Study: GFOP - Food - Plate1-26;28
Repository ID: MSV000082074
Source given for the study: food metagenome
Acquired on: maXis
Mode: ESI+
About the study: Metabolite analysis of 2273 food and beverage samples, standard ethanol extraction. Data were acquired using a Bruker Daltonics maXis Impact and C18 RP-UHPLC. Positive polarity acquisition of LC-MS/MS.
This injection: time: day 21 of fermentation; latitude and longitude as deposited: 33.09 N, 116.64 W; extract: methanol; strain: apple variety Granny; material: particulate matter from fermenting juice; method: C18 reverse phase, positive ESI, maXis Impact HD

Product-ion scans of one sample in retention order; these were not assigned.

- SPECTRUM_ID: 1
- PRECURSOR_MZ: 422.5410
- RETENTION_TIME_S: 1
mass,Intensity
112.992,13
131.002,100
149.012,68
167.023,62
185.035,12
221.034,9
351.965,9
353.956,9
393.966,9
415.972,10

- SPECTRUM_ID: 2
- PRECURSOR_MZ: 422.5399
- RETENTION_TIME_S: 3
mass,Intensity
98.971,9
131.002,81
149.013,100
167.023,61
307.988,8
373.963,9
393.970,8

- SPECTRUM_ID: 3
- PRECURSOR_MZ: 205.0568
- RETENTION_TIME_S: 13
mass,Intensity
84.958,20
85.013,18
98.977,6
103.023,35
104.026,8
105.022,12
110.972,5
113.009,12
115.024,12
118.028,6
121.034,37
122.036,7
125.011,6
125.028,5
131.018,12
133.035,100
134.035,11
134.995,7
135.032,16
142.949,5
149.029,14
151.047,66
152.044,10
153.045,8
155.022,5
157.041,5
159.051,11
161.035,7
162.030,7
163.025,5
164.993,19
177.061,7
178.971,7
185.036,7
190.990,8

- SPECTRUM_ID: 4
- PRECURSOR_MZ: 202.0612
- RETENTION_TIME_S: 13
mass,Intensity
84.959,31
86.992,22
88.990,8
103.024,13
105.003,22
107.000,8
109.964,7
113.009,13
116.991,7
118.034,12
121.035,17
126.973,17
129.053,11
131.019,58
133.035,55
134.998,19
135.999,10
136.045,18
138.969,8
144.985,31
149.031,27
150.031,14
151.045,26
152.045,8
153.011,14
155.007,8
161.030,16
162.993,100
163.995,32
164.992,24
165.995,9
173.982,7
174.984,8
177.025,13
181.006,17
190.991,25

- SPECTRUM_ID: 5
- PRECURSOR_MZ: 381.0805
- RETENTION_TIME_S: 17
mass,Intensity
87.055,3
129.032,6
133.061,11
138.038,4
144.103,6
145.043,2
147.030,4
148.047,3
150.035,3
154.040,3
156.038,9
157.049,3
163.047,4
165.043,4
171.044,9
175.046,4
184.054,3
185.062,3
189.075,2
193.055,8
194.070,21
195.072,5
201.051,4
202.061,100
205.061,3
208.070,5
209.050,3
214.038,4
221.036,3
223.068,7
232.047,4
233.060,3
239.045,4
241.076,3
265.077,8
381.079,27

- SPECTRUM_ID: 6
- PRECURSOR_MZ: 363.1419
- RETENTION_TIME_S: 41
mass,Intensity
86.036,10
98.060,5
111.058,7
116.071,4
148.041,5
149.010,4
150.057,4
152.070,6
154.051,4
167.069,4
177.007,6
203.138,6
205.068,4
205.097,4
206.103,4
219.019,8
232.107,6
260.103,33
261.106,5
265.157,4
276.109,4
278.084,7
278.115,37
279.120,7
304.095,100
305.097,14
306.096,4
311.162,5
361.148,5

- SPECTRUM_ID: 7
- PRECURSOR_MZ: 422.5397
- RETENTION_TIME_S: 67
mass,Intensity
131.001,95
147.051,15
149.012,100
167.024,30
179.052,13

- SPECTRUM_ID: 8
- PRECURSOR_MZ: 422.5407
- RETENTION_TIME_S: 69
mass,Intensity
98.974,17
131.003,49
149.012,100
167.022,48
254.105,15
307.066,15

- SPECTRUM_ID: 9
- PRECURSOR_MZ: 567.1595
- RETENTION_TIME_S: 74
mass,Intensity
98.975,8
116.986,7
171.034,7
189.044,11
191.025,13
205.039,14
207.055,12
209.034,26
213.045,9
215.024,26
223.050,14
227.045,6
231.054,37
233.034,100
234.038,7
249.065,15
251.044,89
252.047,7
269.055,26
275.045,30
277.096,9
285.102,16
287.081,21
293.055,59
301.096,7
305.091,25
307.072,14
329.092,41
331.072,17
347.102,73
348.106,11
349.082,66
350.084,9
373.082,22
391.092,87
392.094,11

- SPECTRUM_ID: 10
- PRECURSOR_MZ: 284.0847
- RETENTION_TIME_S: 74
mass,Intensity
95.049,7
98.975,8
103.025,8
104.032,14
112.028,41
113.036,35
113.059,11
121.033,49
122.042,46
124.991,10
126.026,20
135.031,100
143.002,22
143.038,24
147.033,7
160.057,11
161.012,33
161.050,43
168.055,15
171.033,13
173.011,7
179.023,44
179.060,29
182.053,24
183.060,10
187.028,16
189.044,17
191.023,14
196.052,24
205.040,28
207.055,31
209.034,45
223.050,19
233.034,19
251.045,15
269.054,7

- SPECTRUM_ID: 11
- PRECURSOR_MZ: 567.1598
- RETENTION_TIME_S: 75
mass,Intensity
98.975,8
171.034,6
189.045,10
191.023,12
205.040,11
207.054,10
209.034,25
213.044,10
215.024,22
223.049,8
231.055,33
233.034,80
234.037,7
249.066,17
251.045,74
252.048,6
257.107,6
269.056,24
275.046,33
285.102,13
287.082,23
289.061,7
293.056,53
294.058,6
305.092,25
307.073,12
329.092,32
330.095,7
331.072,15
347.103,68
348.107,10
349.082,63
350.086,8
373.082,21
391.092,100
392.096,16

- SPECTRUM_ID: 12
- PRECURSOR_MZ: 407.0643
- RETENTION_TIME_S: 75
mass,Intensity
132.959,12
143.014,19
150.970,16
159.011,23
161.026,32
163.005,8
174.035,11
177.022,37
187.007,40
191.002,10
198.071,10
199.060,8
201.020,8
202.999,11
205.016,100
206.021,8
206.996,7
219.032,25
221.013,18
223.028,9
228.044,18
229.016,10
230.995,11
231.068,15
241.052,14
244.117,8
245.084,21
247.027,21
249.006,21
255.069,18
259.065,24
273.080,45
275.061,8
283.065,29
285.043,18
303.056,8

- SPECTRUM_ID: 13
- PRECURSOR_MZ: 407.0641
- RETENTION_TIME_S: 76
mass,Intensity
132.958,8
143.015,12
150.970,16
159.010,22
161.026,44
171.010,9
174.034,7
177.021,46
179.003,6
187.005,34
189.020,9
191.001,8
194.023,8
197.004,6
201.024,9
203.000,18
205.016,100
206.022,12
219.031,19
220.006,6
221.009,14
228.045,13
229.020,11
230.997,10
231.070,8
241.054,7
245.085,10
247.030,7
249.008,17
255.068,20
259.063,20
273.078,25
275.058,6
283.060,18
285.043,19
303.057,8

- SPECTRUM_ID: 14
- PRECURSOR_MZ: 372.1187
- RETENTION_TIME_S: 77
mass,Intensity
104.032,3
112.028,9
113.036,12
121.033,11
122.041,11
126.026,12
131.070,5
135.031,78
143.039,5
159.051,5
160.058,10
161.014,4
161.064,8
168.055,7
169.063,3
173.050,4
174.056,4
179.024,4
179.060,5
182.053,34
183.060,21
187.030,5
189.045,6
191.024,7
196.051,59
199.058,100
200.061,3
205.054,15
207.055,7
209.034,13
215.024,5
223.049,11
227.044,3
233.033,11
251.044,17
269.055,7

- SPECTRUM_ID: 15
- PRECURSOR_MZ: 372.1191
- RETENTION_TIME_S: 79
mass,Intensity
112.029,11
113.036,15
121.033,14
122.042,13
126.027,13
131.071,6
135.031,73
137.029,4
143.002,4
159.050,3
160.058,13
161.013,4
161.050,6
161.064,7
168.054,8
169.064,4
171.032,4
173.048,3
174.054,4
179.060,4
182.053,33
183.060,23
187.030,5
189.044,6
191.023,4
196.050,55
199.058,100
200.062,3
205.053,17
207.055,3
209.034,12
215.025,3
223.050,7
233.035,14
251.045,15
269.055,6

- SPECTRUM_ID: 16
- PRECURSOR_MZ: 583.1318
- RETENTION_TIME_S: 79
mass,Intensity
177.023,8
187.007,12
205.017,27
219.032,14
229.016,14
230.997,20
233.011,6
245.014,9
245.083,8
247.026,40
249.007,53
255.068,15
259.064,12
263.020,7
267.018,7
273.081,38
275.060,17
283.063,80
284.064,12
285.044,61
286.045,8
291.018,52
292.020,10
299.057,7
301.046,8
301.074,10
303.054,35
305.034,17
317.069,8
343.066,8
345.063,100
346.067,20
347.043,60
348.047,9
407.065,40
408.069,9

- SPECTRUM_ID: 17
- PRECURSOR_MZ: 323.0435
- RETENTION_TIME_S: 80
mass,Intensity
102.948,2
116.962,8
118.977,3
131.003,3
132.959,4
134.975,8
144.958,3
146.975,8
147.012,2
147.057,2
148.989,31
149.013,5
150.967,5
158.972,2
159.011,7
161.017,2
162.968,2
162.990,5
163.041,4
164.985,100
165.987,5
166.985,4
174.984,5
176.985,2
177.020,8
187.006,5
188.004,3
203.036,4
205.017,17
206.997,13
219.032,3
229.020,2
231.032,8
233.049,3
261.043,20
263.023,5

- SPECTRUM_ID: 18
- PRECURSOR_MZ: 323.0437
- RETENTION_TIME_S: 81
mass,Intensity
116.963,18
130.980,3
132.958,6
132.996,3
134.974,11
143.012,3
146.974,10
148.991,32
150.967,10
158.972,4
159.011,8
162.990,14
163.038,7
164.985,100
165.018,3
165.987,7
171.008,3
174.982,5
176.986,5
177.016,6
187.005,9
199.009,3
203.035,5
205.014,15
206.997,12
219.031,4
229.019,4
231.030,7
261.047,12
263.017,3

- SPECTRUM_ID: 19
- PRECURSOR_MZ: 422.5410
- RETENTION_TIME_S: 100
mass,Intensity
98.974,17
100.991,11
107.048,54
123.045,26
131.002,80
147.045,27
149.014,52
153.054,12
165.055,100
166.056,14
167.023,66
203.025,14
207.064,11
209.080,32
237.031,11
277.059,11
317.104,60
329.989,10
393.969,11

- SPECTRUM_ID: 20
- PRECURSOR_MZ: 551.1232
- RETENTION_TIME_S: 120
mass,Intensity
135.044,5
145.028,7
163.039,100
164.044,10
231.018,2
249.030,4
273.029,6
341.057,3
365.057,3
374.075,2
377.083,2
387.062,2
393.050,3
405.070,3
411.059,15
412.065,2
429.072,14
430.078,5
447.078,4

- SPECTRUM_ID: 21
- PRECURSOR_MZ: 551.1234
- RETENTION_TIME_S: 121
mass,Intensity
135.046,3
145.028,4
163.039,100
164.044,14
165.045,3
203.024,3
213.007,2
231.018,3
249.030,3
267.042,2
273.032,3
374.079,4
387.054,3
393.051,4
405.070,5
411.060,13
412.062,2
423.081,3
429.072,15
447.082,3

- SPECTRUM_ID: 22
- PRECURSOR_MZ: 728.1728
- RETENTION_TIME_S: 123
mass,Intensity
163.039,85
164.044,9
215.055,2
355.104,10
359.073,2
374.079,14
375.128,7
377.085,100
378.090,14
411.061,5
429.068,5
551.124,3
567.102,2
585.115,6
586.117,2

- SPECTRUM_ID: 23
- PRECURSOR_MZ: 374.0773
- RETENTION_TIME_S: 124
mass,Intensity
117.033,4
135.045,11
145.029,9
163.039,100
164.044,12
165.051,4
215.055,4
255.017,3
273.027,3

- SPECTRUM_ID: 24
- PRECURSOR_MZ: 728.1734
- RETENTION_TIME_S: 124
mass,Intensity
163.040,88
164.043,8
215.054,2
355.103,10
359.077,2
374.077,12
375.125,7
377.085,100
378.088,12
411.060,3
429.072,5
551.124,4
567.102,3
585.114,7

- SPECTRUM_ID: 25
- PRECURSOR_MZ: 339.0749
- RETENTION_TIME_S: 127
mass,Intensity
85.028,7
98.975,9
117.031,9
131.003,5
135.045,26
143.002,13
145.027,24
149.012,6
151.008,5
152.985,7
163.040,100
164.041,6
164.986,10
167.005,7
170.998,6
177.041,5
185.016,5
187.026,9
189.009,9
193.013,5
194.998,6
197.015,7
201.010,7
203.027,9
219.020,22
231.019,6
234.130,5
234.989,5
237.028,20
249.029,7
255.020,12
267.034,5
273.033,43

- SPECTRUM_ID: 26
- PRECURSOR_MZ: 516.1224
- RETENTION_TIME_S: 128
mass,Intensity
85.029,3
127.043,3
135.044,6
145.029,8
160.135,4
163.040,100
164.044,12
169.016,2
203.023,3
213.007,3
231.016,4
237.029,3
249.029,7
255.019,4
267.044,2
273.029,10
323.046,2
341.059,5
393.055,6
411.061,15
412.065,3
429.072,16
430.073,4
447.079,3

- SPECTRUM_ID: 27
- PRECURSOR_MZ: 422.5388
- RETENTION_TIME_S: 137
mass,Intensity
98.975,15
112.992,14
131.002,100
133.065,32
135.047,25
147.043,13
149.013,71
163.039,61
165.056,28
167.023,50
213.122,22
249.046,14
255.019,14
310.186,16
351.078,14
369.085,14
413.978,13

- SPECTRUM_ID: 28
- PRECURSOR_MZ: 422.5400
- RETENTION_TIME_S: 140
mass,Intensity
105.069,21
112.987,15
131.002,100
133.063,98
147.046,18
149.011,100
165.055,38
167.022,41
213.126,23
237.028,20
249.041,31
317.101,37
369.087,30
393.971,17

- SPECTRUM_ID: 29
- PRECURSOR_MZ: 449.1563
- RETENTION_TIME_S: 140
mass,Intensity
123.044,15
147.044,6
153.054,5
165.055,100
166.059,10
177.056,2
195.066,4
207.066,7
317.103,55
318.107,10

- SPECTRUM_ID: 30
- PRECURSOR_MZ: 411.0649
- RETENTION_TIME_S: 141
mass,Intensity
112.989,8
123.045,5
131.002,50
133.065,24
149.013,100
150.019,6
163.005,9
165.055,7
167.023,59
181.015,12
199.030,17
201.126,7
217.039,11
226.968,9
237.033,8
244.979,13
246.978,8
255.054,19
262.990,42
264.002,7
273.064,24
281.003,31
319.019,54
337.026,49

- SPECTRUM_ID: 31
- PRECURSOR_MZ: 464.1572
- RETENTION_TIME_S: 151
mass,Intensity
123.044,15
147.044,8
147.076,2
153.054,3
165.055,100
166.059,10
177.055,2
195.067,4
207.066,7
299.090,2
317.104,58
318.106,12

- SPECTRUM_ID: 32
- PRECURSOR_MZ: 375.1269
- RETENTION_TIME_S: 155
mass,Intensity
86.096,4
117.031,2
120.082,2
123.043,4
131.001,6
135.049,3
141.023,2
145.027,4
147.044,2
157.012,3
159.100,3
162.996,3
163.040,18
164.042,5
165.055,20
177.054,2
191.020,3
195.052,2
199.023,2
199.095,18
200.130,5
205.005,2
224.088,2
241.107,7
243.014,2
247.022,2
251.079,2
255.023,2
280.061,2
303.081,4
317.105,4
323.199,2
329.124,3
375.127,100

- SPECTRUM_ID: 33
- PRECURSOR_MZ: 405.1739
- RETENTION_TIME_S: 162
mass,Intensity
86.096,19
119.050,19
123.043,19
139.037,6
143.119,15
147.045,100
148.049,5
151.040,13
153.056,8
161.062,6
165.055,83
166.055,11
170.997,5
171.113,10
177.058,5
179.069,6
191.072,21
207.065,10
257.035,12
267.035,8
303.090,9
317.104,15
318.105,7
343.118,12
377.053,7
395.066,5
405.174,68

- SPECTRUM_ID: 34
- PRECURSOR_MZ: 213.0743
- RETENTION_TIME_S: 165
mass,Intensity
77.038,3
78.043,3
92.049,12
93.051,3
94.064,26
95.047,5
95.070,3
105.044,13
119.061,100
120.065,15
167.075,3
195.092,35
196.097,7

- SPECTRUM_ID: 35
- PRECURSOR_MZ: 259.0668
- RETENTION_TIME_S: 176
mass,Intensity
91.054,100
92.059,6
98.975,32
102.091,5
112.027,5
112.991,10
116.985,7
119.002,5
125.017,6
128.986,6
131.002,59
141.017,5
143.002,6
146.997,8
149.013,81
150.018,5
150.972,14
154.021,6
161.011,10
164.040,9
167.024,35
168.983,21
172.032,12
173.014,11
186.992,16
189.006,8
191.023,23
201.007,6
203.020,9
205.004,9
207.017,6
209.034,5
211.027,9
219.018,17
222.045,6
229.041,13

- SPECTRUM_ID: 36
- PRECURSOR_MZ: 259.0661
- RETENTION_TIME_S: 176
mass,Intensity
84.962,5
91.053,100
92.057,7
98.974,21
101.025,5
110.975,10
112.991,24
116.985,11
131.002,59
143.000,5
146.997,9
149.013,72
150.974,10
162.992,6
163.030,5
164.989,7
167.022,42
168.983,11
172.035,8
173.016,7
177.009,10
186.991,11
191.026,16
201.009,6
205.005,9
211.028,6
219.020,12
221.034,5
229.038,12
237.035,8

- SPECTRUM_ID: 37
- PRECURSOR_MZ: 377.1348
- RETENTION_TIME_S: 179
mass,Intensity
86.097,2
87.056,4
123.044,50
124.047,3
137.060,2
139.039,100
140.043,10
147.045,26
148.048,2
151.041,3
153.056,4
161.062,6
162.063,2
163.037,2
165.055,93
166.058,11
169.050,5
177.057,4
179.072,7
189.057,4
207.067,24
208.069,3
216.088,8
249.079,3
273.078,4
291.088,26
292.093,4
317.104,7

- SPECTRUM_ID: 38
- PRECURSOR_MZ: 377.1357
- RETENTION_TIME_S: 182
mass,Intensity
121.065,5
123.044,54
139.040,100
140.043,5
147.044,30
153.054,8
161.062,8
165.055,76
166.059,8
170.103,5
177.053,7
179.065,5
195.066,5
207.066,29
255.064,5
273.126,5
291.086,21
317.101,9

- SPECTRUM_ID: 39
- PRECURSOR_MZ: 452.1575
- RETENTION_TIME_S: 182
mass,Intensity
123.043,16
124.049,6
136.062,25
147.046,10
153.055,5
165.055,100
166.059,21
167.060,6
177.058,11
195.067,7
207.066,9
213.125,5
317.105,31
318.108,18
319.102,7
329.103,5

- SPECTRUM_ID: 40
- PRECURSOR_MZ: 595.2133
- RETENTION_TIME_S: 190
mass,Intensity
107.049,12
153.055,8
195.066,24
196.070,3
283.095,2
301.108,100
302.111,21
303.114,2
